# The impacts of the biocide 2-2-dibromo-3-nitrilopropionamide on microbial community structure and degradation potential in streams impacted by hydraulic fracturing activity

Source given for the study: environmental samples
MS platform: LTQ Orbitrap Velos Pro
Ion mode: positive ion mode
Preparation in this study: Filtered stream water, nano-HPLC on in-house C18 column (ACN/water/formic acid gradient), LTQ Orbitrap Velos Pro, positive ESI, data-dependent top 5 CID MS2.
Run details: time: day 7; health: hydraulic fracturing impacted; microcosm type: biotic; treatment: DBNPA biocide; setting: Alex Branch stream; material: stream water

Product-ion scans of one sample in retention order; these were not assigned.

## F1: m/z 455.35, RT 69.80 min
M/Z Intensity
436.3363 100
455.3493 99
209.1649 23
337.2317 22
210.1682 22
336.2283 8
226.1914 8
418.3258 8
437.3394 8
227.1949 7

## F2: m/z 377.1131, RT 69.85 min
M/Z Intensity
349.0818 100
377.1130 75
331.0713 19
321.0506 13
303.0396 3

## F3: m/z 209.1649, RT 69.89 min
M/Z Intensity
139.0867 100
100.1121 92
127.0866 67
209.1650 67
110.0600 10
192.1384 6
83.0855 5
96.0807 5
82.0651 3
122.0601 2

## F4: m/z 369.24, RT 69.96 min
M/Z Intensity
337.2120 100
351.0692 37
350.0660 12
210.1490 10
242.1752 6
228.1594 5
227.1754 4

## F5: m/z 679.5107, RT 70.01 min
M/Z Intensity
679.5135 100
661.5043 23
662.5078 9
435.3349 8
452.3616 5
336.2296 3
562.3979 3
436.3188 3
643.4938 3
326.2815 2

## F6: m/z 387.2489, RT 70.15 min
M/Z Intensity
369.2382 100
337.2121 41
355.2229 31
227.1755 4
228.1595 3
242.1752 3
387.2488 3
210.1489 3
259.2016 2
369.0796 1

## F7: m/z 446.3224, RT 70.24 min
M/Z Intensity
430.0890 100
429.0710 28
429.2659 13
428.0601 12
383.0876 11
203.1179 11
401.1546 10
428.0367 8
299.1494 7
147.0536 7

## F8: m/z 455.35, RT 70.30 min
M/Z Intensity
436.3362 100
455.3494 88
337.2316 21
209.1649 20
210.1682 19
437.3393 7
418.3258 7
336.2282 7
226.1914 7
227.1949 7

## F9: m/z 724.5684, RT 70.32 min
M/Z Intensity
524.1165 100
679.4102 57
523.1135 49
506.1054 26
706.4554 20
616.1743 12
720.0042 12
505.0983 11
707.0974 9
706.1505 9

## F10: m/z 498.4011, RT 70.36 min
M/Z Intensity
481.3041 100
454.3487 29
337.2153 24
463.2939 22
382.2361 19
482.3445 15
354.2408 12
454.2921 10
453.3390 10
481.1079 8

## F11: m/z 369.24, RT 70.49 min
M/Z Intensity
337.2121 100
351.0692 37
210.1490 11
350.0660 11
242.1752 6
228.1595 5
227.1755 4

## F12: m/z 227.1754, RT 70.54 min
M/Z Intensity
209.1647 100
227.1753 30
100.1120 12
117.1386 3

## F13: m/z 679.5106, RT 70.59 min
M/Z Intensity
679.5156 100
661.5062 29
662.5098 11
435.3362 9
452.3629 6
336.2306 4
562.3996 3
436.3201 3
643.4958 3
326.2825 2

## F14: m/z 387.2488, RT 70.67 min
M/Z Intensity
369.2382 100
337.2121 40
355.2229 32
227.1754 4
228.1594 3
242.1752 3
387.2490 3
210.1489 2
259.2017 2

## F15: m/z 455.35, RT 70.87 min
M/Z Intensity
436.3362 100
455.3493 88
337.2316 21
209.1649 20
210.1682 18
437.3392 8
336.2283 7
226.1914 7
418.3258 7
227.1949 7

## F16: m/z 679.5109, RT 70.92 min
M/Z Intensity
679.5157 100
661.5063 38
662.5098 16
435.3363 12
452.3630 7
336.2307 5
562.3999 4
436.3204 4
643.4960 4
326.2826 3

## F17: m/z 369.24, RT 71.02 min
M/Z Intensity
337.2120 100
351.0692 37
350.0660 11
210.1490 11
242.1751 6
228.1594 5
227.1755 4

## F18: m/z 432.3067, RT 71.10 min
M/Z Intensity
387.1949 100
387.0904 81
414.0797 35
387.1761 31
267.1223 15
249.1127 11
320.9186 10
386.0867 9
322.9156 7
418.0855 6

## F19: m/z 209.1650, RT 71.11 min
M/Z Intensity
139.0867 100
100.1120 92
209.1650 68
127.0867 64
110.0601 11
192.1384 7
83.0855 5
96.0808 5
82.0651 3
122.0601 3

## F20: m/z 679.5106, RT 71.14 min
M/Z Intensity
679.5157 100
661.5063 25
662.5098 10
435.3363 8
452.3630 6
336.2307 4
562.3997 3
436.3201 3
643.4960 3
326.2826 2

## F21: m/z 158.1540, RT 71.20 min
M/Z Intensity
158.1540 100
140.1071 77
114.0914 28
113.0597 9
116.1070 8
112.1122 1
79.9898 1
130.1226 1
116.0456 1
145.0991 1

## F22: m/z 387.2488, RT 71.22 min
M/Z Intensity
369.2381 100
337.2120 42
355.2228 32
387.2488 5
227.1754 4
228.1594 4
242.1751 3
210.1489 3
259.2016 2

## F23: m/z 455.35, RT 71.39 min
M/Z Intensity
436.3362 100
455.3493 86
337.2316 20
209.1649 19
210.1682 17
336.2282 7
226.1914 7
418.3258 7
227.1949 6
437.3391 5

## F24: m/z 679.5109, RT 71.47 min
M/Z Intensity
679.5158 100
661.5065 24
662.5099 11
435.3364 11
452.3631 7
336.2307 5
562.3997 4
436.3205 4
643.4963 3
326.2826 3

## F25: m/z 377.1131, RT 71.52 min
M/Z Intensity
349.0818 100
377.1132 60
331.0712 18
321.0506 12
303.0396 2

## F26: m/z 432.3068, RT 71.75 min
M/Z Intensity
387.1949 100
387.0904 53
387.1756 31
414.0793 26
267.1225 18
372.3111 10
386.0868 10
249.1124 10
320.9194 8
418.0878 6

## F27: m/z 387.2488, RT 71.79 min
M/Z Intensity
369.2380 100
337.2119 37
355.2227 31
227.1754 3
228.1594 3
242.1751 2
210.1489 2
259.2016 1

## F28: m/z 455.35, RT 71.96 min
M/Z Intensity
436.3361 100
455.3492 92
209.1649 20
337.2315 20
210.1681 19
336.2282 8
418.3256 7
437.3391 7
226.1913 7
227.1948 6

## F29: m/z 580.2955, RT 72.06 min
M/Z Intensity
450.2054 100
432.1951 52
536.2424 48
364.1689 47
346.1580 46
518.2317 32
449.2022 31
363.1652 29
345.1546 27
259.1180 19

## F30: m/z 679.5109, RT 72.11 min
M/Z Intensity
679.5158 100
661.5063 45
662.5096 20
435.3363 13
452.3630 6
336.2307 5
562.3998 4
643.4960 4
436.3204 4
453.3463 3

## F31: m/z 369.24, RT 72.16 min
M/Z Intensity
337.2120 100
351.0692 31
210.1489 10
350.0659 7
242.1751 6
228.1594 5
227.1754 4

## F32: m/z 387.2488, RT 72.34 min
M/Z Intensity
369.2381 100
337.2120 41
355.2228 32
227.1754 4
228.1594 3
242.1751 3
210.1489 3
387.2487 3
259.2016 2

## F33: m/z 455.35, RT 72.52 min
M/Z Intensity
436.3363 100
455.3493 88
337.2316 21
209.1649 21
210.1682 19
437.3393 8
336.2283 8
418.3258 7
226.1914 7
227.1949 6

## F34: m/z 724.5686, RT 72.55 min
M/Z Intensity
524.1173 100
679.4112 73
523.1131 34
506.1050 26
505.1021 12
616.1720 10
689.0859 8
282.2310 8
432.3048 7
238.0823 7

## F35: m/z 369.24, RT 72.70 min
M/Z Intensity
337.2120 100
351.0692 35
210.1489 10
350.0659 10
242.1751 6
228.1594 5
227.1754 4

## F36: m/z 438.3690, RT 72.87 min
M/Z Intensity
394.3144 100
394.1398 70
422.1136 42
412.0763 37
412.0985 32
422.1711 30
421.2703 21
339.2374 16
411.0982 13
413.0861 11

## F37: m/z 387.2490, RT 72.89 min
M/Z Intensity
369.2381 100
337.2120 35
355.2228 31
227.1754 3
228.1594 3
242.1751 2
210.1489 2
259.2017 1

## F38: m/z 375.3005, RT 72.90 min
M/Z Intensity
266.2477 100
375.3005 63
249.2213 47
357.2900 42
231.2107 23
305.2222 7
248.2374 5
291.2065 5
179.1431 3
358.2737 2

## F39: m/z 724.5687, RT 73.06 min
M/Z Intensity
524.1161 100
679.4094 58
523.1116 39
506.1062 19
719.9956 8
682.9692 7
706.1467 6
274.0445 6
567.4131 6
683.6604 6

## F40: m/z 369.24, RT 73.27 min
M/Z Intensity
337.2120 100
351.0692 36
350.0660 11
210.1489 10
242.1751 6
228.1594 5
227.1754 4

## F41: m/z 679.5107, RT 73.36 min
M/Z Intensity
679.5151 100
661.5057 37
662.5092 13
435.3359 9
452.3626 6
562.3995 4
336.2303 4
643.4954 3
436.3199 3
326.2823 3

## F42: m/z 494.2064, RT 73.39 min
M/Z Intensity
449.1492 100
449.0981 53
393.0867 13
363.1651 13
345.1547 10
449.2063 7
466.1024 5
259.1176 4
431.1926 4
476.0945 3

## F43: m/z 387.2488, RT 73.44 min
M/Z Intensity
369.2381 100
337.2120 37
355.2228 32
227.1754 3
228.1594 3
242.1751 2
210.1489 2
259.2016 2
331.1306 1

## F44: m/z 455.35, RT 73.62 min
M/Z Intensity
436.3361 100
455.3493 79
337.2316 18
209.1649 18
210.1682 17
418.3258 7
336.2282 6
226.1913 6
227.1949 5
210.1488 4

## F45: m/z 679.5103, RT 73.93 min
M/Z Intensity
679.5131 100
661.5038 30
662.5074 11
435.3347 9
452.3613 6
336.2294 4
562.3977 3
436.3185 3
643.4935 3
326.2813 2

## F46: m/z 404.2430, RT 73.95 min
M/Z Intensity
372.2470 100
371.2443 39
370.2421 15
340.2207 12
339.2180 5
341.2334 5
359.0583 5
386.2638 4
338.2155 4
386.1037 2

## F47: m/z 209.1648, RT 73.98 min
M/Z Intensity
139.0866 100
100.1120 92
127.0866 62
209.1649 44
135.0805 15
110.0601 9
192.1382 6
96.0808 5
83.0854 5
82.0650 3

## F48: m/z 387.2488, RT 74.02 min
M/Z Intensity
369.2381 100
337.2120 40
355.2228 33
227.1754 4
228.1594 3
242.1751 3
210.1489 2
259.2016 2
331.1304 1

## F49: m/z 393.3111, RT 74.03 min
M/Z Intensity
375.3006 100
393.3109 24
376.3039 22
357.2903 8
266.2479 8
231.2107 3
249.2213 3
305.2223 2
283.2743 2
291.2067 1

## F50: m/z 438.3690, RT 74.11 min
M/Z Intensity
394.3145 100
394.1399 17
422.1137 12
393.3110 10
422.1715 9
412.0969 8
412.0753 6
411.0985 3
202.0498 2
377.1112 2

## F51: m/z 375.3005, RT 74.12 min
M/Z Intensity
266.2477 100
375.3005 88
249.2213 45
357.2900 43
231.2107 23
305.2222 7
248.2374 5
291.2065 4
179.1431 3
149.1325 2

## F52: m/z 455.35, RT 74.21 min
M/Z Intensity
436.3362 100
455.3494 69
209.1649 17
337.2316 17
210.1682 15
418.3258 6
336.2282 6
226.1914 5
227.1949 5
210.1489 4

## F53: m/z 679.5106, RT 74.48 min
M/Z Intensity
679.5154 100
661.5059 51
662.5094 16
435.3361 11
452.3628 6
562.3998 4
336.2305 4
643.4954 4
436.3200 3
326.2824 3

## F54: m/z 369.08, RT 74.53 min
M/Z Intensity
350.0659 100
337.2121 88
351.0692 52
210.1489 8
242.1751 5
228.1595 4
227.1753 3
322.0346 2

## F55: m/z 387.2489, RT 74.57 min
M/Z Intensity
369.2381 100
337.2120 32
355.2228 31
227.1754 3
228.1593 2
242.1752 2
259.2015 1
331.1303 1
210.1488 1
369.0800 1

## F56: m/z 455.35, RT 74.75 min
M/Z Intensity
436.3363 100
455.3495 80
209.1650 18
337.2316 18
210.1682 17
418.3258 7
336.2283 6
226.1914 6
227.1948 6
210.1489 4

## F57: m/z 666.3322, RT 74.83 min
M/Z Intensity
345.1548 100
431.1918 86
449.2023 83
535.2391 60
517.2288 54
363.1654 49
259.1180 43
241.1074 22
536.2424 21
603.2655 19

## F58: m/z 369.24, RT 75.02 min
M/Z Intensity
337.2120 100
351.0691 55
350.0659 16
210.1489 10
242.1750 6
228.1594 5
227.1754 4

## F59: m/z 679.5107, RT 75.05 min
M/Z Intensity
679.5159 100
661.5064 33
662.5099 13
435.3364 9
452.3631 6
336.2307 4
562.3998 4
643.4962 4
436.3202 3
326.2827 3

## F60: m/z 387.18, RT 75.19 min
M/Z Intensity
369.2381 100
337.2120 41
355.2228 32
281.1020 5
227.1754 4
228.1594 3
242.1751 3
210.1489 3
263.0913 2
331.1305 2

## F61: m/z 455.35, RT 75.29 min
M/Z Intensity
436.3362 100
455.3493 81
337.2315 19
209.1649 18
210.1681 18
336.2282 7
226.1913 7
418.3257 7
437.3392 7
227.1948 6

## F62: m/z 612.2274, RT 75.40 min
M/Z Intensity
567.2114 100
532.3838 40
567.1673 25
233.0935 14
327.0928 11
325.0967 11
511.1486 10
271.0677 8
589.8588 8
357.0669 7

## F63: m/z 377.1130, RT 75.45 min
M/Z Intensity
349.0817 100
377.1130 74
331.0712 19
321.0506 12
303.0393 3

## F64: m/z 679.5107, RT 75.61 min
M/Z Intensity
679.5154 100
661.5060 38
662.5096 13
435.3361 9
452.3628 6
336.2305 4
562.3997 4
643.4956 3
436.3199 3
326.2824 3

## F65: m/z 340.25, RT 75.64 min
M/Z Intensity
276.7277 100
331.2540 64
210.1489 30
227.1754 22
277.2294 21
331.7556 18
228.1593 6
267.7225 4
322.0345 3
322.2488 3

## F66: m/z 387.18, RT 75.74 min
M/Z Intensity
369.2381 100
337.2120 34
355.2228 31
227.1754 3
228.1594 2
331.1305 2
242.1751 2
369.0799 1
210.1489 1
259.2016 1

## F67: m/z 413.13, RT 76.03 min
M/Z Intensity
368.0764 100
395.1238 58
395.0660 33
377.1130 6
384.0508 5
385.0539 5
394.0827 4
396.0696 3
305.1161 2
404.2828 2

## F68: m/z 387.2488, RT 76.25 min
M/Z Intensity
369.2381 100
337.2120 35
355.2228 31
227.1754 3
228.1594 3
331.1304 3
242.1751 2
369.0800 1
210.1489 1
259.2015 1

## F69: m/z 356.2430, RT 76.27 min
M/Z Intensity
311.1852 100
338.2157 40
243.1378 3
267.9981 3
293.2108 3
322.0353 3
347.2503 3
311.2206 3
175.0027 2
286.0086 2

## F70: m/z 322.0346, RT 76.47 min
M/Z Intensity
304.0239 100
322.0346 22
303.0401 18

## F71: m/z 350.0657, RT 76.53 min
M/Z Intensity
322.0345 100
350.0661 61
321.0507 36
303.0401 10
304.0240 9
331.0711 8
340.0452 2
332.0749 1
304.0433 1

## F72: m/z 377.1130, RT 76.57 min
M/Z Intensity
349.0818 100
377.1131 60
331.0713 18
321.0505 11
303.0395 2

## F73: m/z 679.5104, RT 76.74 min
M/Z Intensity
679.5133 100
661.5040 30
662.5075 12
435.3348 9
452.3614 6
336.2294 4
562.3978 4
436.3187 3
643.4935 3
326.2814 3

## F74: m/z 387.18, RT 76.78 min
M/Z Intensity
369.2381 100
337.2120 38
355.2228 30
331.1304 5
281.1020 4
227.1754 3
228.1594 3
242.1751 3
202.0499 3
210.1488 2

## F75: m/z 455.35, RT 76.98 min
M/Z Intensity
436.3362 100
455.3494 75
337.2316 18
210.1682 17
209.1649 17
418.3258 6
336.2282 6
226.1914 6
227.1949 5
437.3392 4

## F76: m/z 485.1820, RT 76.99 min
M/Z Intensity
467.3231 100
302.1959 89
449.3122 75
337.2125 47
467.3591 34
354.2386 30
453.3439 26
468.1205 23
467.0882 20
468.3062 19

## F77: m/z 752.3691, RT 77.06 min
M/Z Intensity
345.1546 100
431.1916 88
517.2285 57
535.2388 42
449.2021 41
363.1652 32
259.1178 31
603.2651 30
241.1073 25
621.2758 23

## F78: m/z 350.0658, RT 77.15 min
M/Z Intensity
322.0345 100
350.0661 59
321.0506 42
303.0400 12
304.0240 9
331.0711 9
340.0451 2
304.0436 2
340.2591 2
332.0746 1

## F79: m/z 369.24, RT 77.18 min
M/Z Intensity
337.2120 100
351.0692 44
350.0660 14
210.1490 10
242.1752 7
228.1594 5
227.1755 4
359.2141 2
359.7160 1

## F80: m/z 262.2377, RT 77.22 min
M/Z Intensity
191.0124 100
233.9404 73
216.0809 57
168.1933 55
95.0568 53
220.9506 51
104.1338 49
201.0180 46
122.8571 44
180.8019 44

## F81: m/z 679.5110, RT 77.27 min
M/Z Intensity
679.5157 100
661.5063 42
662.5098 14
435.3364 9
452.3630 6
562.3998 4
336.2306 4
643.4960 4
436.3203 3
453.3463 2

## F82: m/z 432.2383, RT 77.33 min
M/Z Intensity
388.1821 100
268.1262 32
388.2028 26
267.1225 23
320.9194 18
322.9162 16
387.1787 9
419.0901 8
418.0869 8
415.0823 7

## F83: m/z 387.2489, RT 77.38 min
M/Z Intensity
369.2381 100
337.2120 40
355.2228 32
331.1305 10
227.1754 4
228.1594 3
242.1751 3
210.1489 3
387.2487 2
259.2016 2

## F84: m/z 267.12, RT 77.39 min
M/Z Intensity
249.1122 100
119.0492 22
253.0648 14
131.0703 11
113.0597 9
137.0597 8
244.0594 5
249.1839 3
245.0579 2
95.0491 2

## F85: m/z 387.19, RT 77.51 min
M/Z Intensity
331.1302 100
369.2381 63
337.2119 23
355.2227 19
227.1755 2
228.1594 2
210.1488 2
242.1752 2
275.0678 1

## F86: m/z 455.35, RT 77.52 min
M/Z Intensity
436.3363 100
455.3493 98
337.2316 23
209.1650 22
210.1682 21
437.3393 8
336.2284 8
418.3259 8
226.1914 8
227.1949 7

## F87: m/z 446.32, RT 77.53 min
M/Z Intensity
401.2169 100
401.1736 16
383.1491 15
383.2433 13
281.1022 11
430.0886 9
383.0883 5
383.2815 5
429.0702 4
428.3007 4

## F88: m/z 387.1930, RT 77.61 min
M/Z Intensity
332.1339 100
331.1304 54
369.2384 30
370.2418 21
355.2230 8
356.2261 6
337.2120 5
338.2156 4

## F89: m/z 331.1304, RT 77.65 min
M/Z Intensity
175.0155 100
275.0679 51
276.0712 47
176.0188 33
231.0780 25
232.0814 16
227.0468 9
228.0502 7
181.0258 6
303.0766 3

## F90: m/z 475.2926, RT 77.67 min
M/Z Intensity
388.1967 100
387.1937 23
457.3346 19
466.2661 6
430.2723 4
409.2431 4
457.1045 3
430.2548 3
466.7707 3
457.2151 3

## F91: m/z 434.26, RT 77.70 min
M/Z Intensity
389.1992 100
388.1967 17
209.1649 7
331.1219 2
336.2283 2
416.2917 2
416.3286 2
120.0237 2
419.0750 2
230.0820 2

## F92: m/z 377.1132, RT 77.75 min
M/Z Intensity
349.0817 100
377.1130 85
331.0713 19
321.0506 13
303.0396 3

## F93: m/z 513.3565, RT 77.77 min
M/Z Intensity
495.0819 100
468.2981 36
468.3613 33
497.1144 13
467.3588 10
495.3508 7
355.2124 7
341.1950 5
496.0810 5
255.2051 4

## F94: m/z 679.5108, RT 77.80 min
M/Z Intensity
679.5160 100
661.5067 26
662.5101 11
435.3365 9
452.3632 6
336.2309 4
562.4000 3
436.3203 3
643.4963 3
326.2827 3

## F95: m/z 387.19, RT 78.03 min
M/Z Intensity
369.2382 100
331.1303 89
337.2120 30
355.2228 29
227.1754 3
228.1594 2
242.1752 2
210.1489 1
369.0800 1
259.2016 1

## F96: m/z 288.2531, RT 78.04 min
M/Z Intensity
227.2005 100
106.0862 87
270.2427 15
88.0756 14
288.2533 10
256.1542 1

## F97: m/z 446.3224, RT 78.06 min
M/Z Intensity
401.1726 100
383.2427 10
401.2144 8
429.0715 7
428.2997 6
281.1018 6
430.0873 6
383.1474 5
428.0395 4
383.0856 4

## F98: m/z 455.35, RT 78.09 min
M/Z Intensity
436.3362 100
455.3493 76
337.2316 18
209.1649 18
210.1682 17
336.2283 7
418.3258 7
226.1914 6
227.1949 6
437.3392 5

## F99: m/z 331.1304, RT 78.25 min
M/Z Intensity
175.0155 100
275.0679 89
231.0781 31
227.0468 13
322.2488 11
303.0763 10
232.0393 7
281.7014 6
181.0259 6
202.0497 6

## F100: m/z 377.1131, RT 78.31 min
M/Z Intensity
349.0818 100
377.1131 68
331.0713 18
321.0506 11
303.0400 2

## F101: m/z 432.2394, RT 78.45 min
M/Z Intensity
387.1951 100
267.1227 17
331.1303 5
369.1698 4
281.1019 3
249.1122 2
414.0798 1
387.0852 1
387.2458 1
387.1310 1

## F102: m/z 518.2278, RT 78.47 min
M/Z Intensity
233.0937 100
439.1159 86
473.0966 59
473.2185 45
473.2954 41
177.0676 36
455.2998 31
488.0756 27
311.0810 23
440.1198 20

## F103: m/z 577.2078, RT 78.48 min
M/Z Intensity
532.0801 100
532.1536 12
377.1119 7
533.0390 5
468.8550 3
211.9680 3
317.2093 3
559.1310 3
531.1398 3
508.5033 3

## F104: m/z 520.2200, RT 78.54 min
M/Z Intensity
439.1161 100
235.0907 63
233.0937 61
271.0674 31
313.0777 24
243.0357 20
503.0875 18
179.0648 16
457.2779 16
177.0676 15

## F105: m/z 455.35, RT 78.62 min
M/Z Intensity
436.3361 100
455.3493 77
337.2315 17
209.1649 17
210.1682 16
336.2281 6
418.3257 6
227.1948 6
226.1913 5
437.3392 4

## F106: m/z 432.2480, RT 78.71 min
M/Z Intensity
267.1226 100
387.1950 99
369.1699 6
331.1301 4
249.1122 3
119.0477 2
414.0799 2
387.0855 1
387.2460 1
281.1022 1

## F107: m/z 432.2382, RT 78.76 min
M/Z Intensity
268.1263 100
388.1805 94
388.2002 73
267.1225 67
320.9193 33
322.9160 27
336.2285 13
387.1964 12
370.1714 11
415.0814 10

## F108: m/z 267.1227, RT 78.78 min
M/Z Intensity
119.0492 100
249.1122 67
131.0703 20
113.0597 17
137.0598 10
253.0648 8
95.0491 5
244.0599 3
231.1015 2
191.0705 1

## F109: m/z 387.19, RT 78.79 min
M/Z Intensity
369.2381 100
331.1304 36
337.2120 35
355.2228 30
227.1754 3
242.1751 3
228.1594 3
210.1489 2
259.2015 2
369.0803 1

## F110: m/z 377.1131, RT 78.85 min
M/Z Intensity
349.0817 100
377.1130 77
331.0713 19
321.0506 12
303.0395 2

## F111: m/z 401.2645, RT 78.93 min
M/Z Intensity
370.2418 100
338.2155 16
283.2632 15
369.2385 5
384.2576 5
337.2119 2
243.1787 2

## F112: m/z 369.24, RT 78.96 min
M/Z Intensity
337.2120 100
351.0692 38
210.1489 10
350.0659 8
242.1751 6
228.1594 5
227.1754 4

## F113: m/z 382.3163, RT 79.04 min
M/Z Intensity
103.0753 100
175.1329 32
350.0658 16
364.0814 11
243.0638 9
337.2585 7
242.1751 6
119.0702 3
351.0696 2
104.0786 2

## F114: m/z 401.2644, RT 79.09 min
M/Z Intensity
369.2384 100
337.2123 40
401.2648 12
242.1753 7
383.2541 6
210.1491 5
228.1596 4
227.1756 3
259.2018 2

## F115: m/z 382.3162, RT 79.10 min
M/Z Intensity
103.0753 100
175.1329 30
350.0663 17
351.0683 9
365.0856 8
337.2596 7
364.0806 6
365.3210 5
253.1975 3
336.2163 3

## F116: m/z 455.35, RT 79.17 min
M/Z Intensity
436.3362 100
455.3495 78
337.2316 18
209.1650 18
210.1682 16
336.2281 6
226.1914 6
418.3257 6
227.1949 5
210.1489 4

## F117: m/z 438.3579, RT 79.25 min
M/Z Intensity
338.2346 100
337.2316 58
419.3288 53
227.1949 35
226.1913 27
393.3237 23
412.0818 18
210.1683 17
228.1984 16
339.2366 14

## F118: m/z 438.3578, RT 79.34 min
M/Z Intensity
394.1397 100
422.1137 72
412.0769 64
422.1708 57
412.0990 45
394.3248 40
411.0975 22
413.0862 20
339.2373 18
338.2342 11
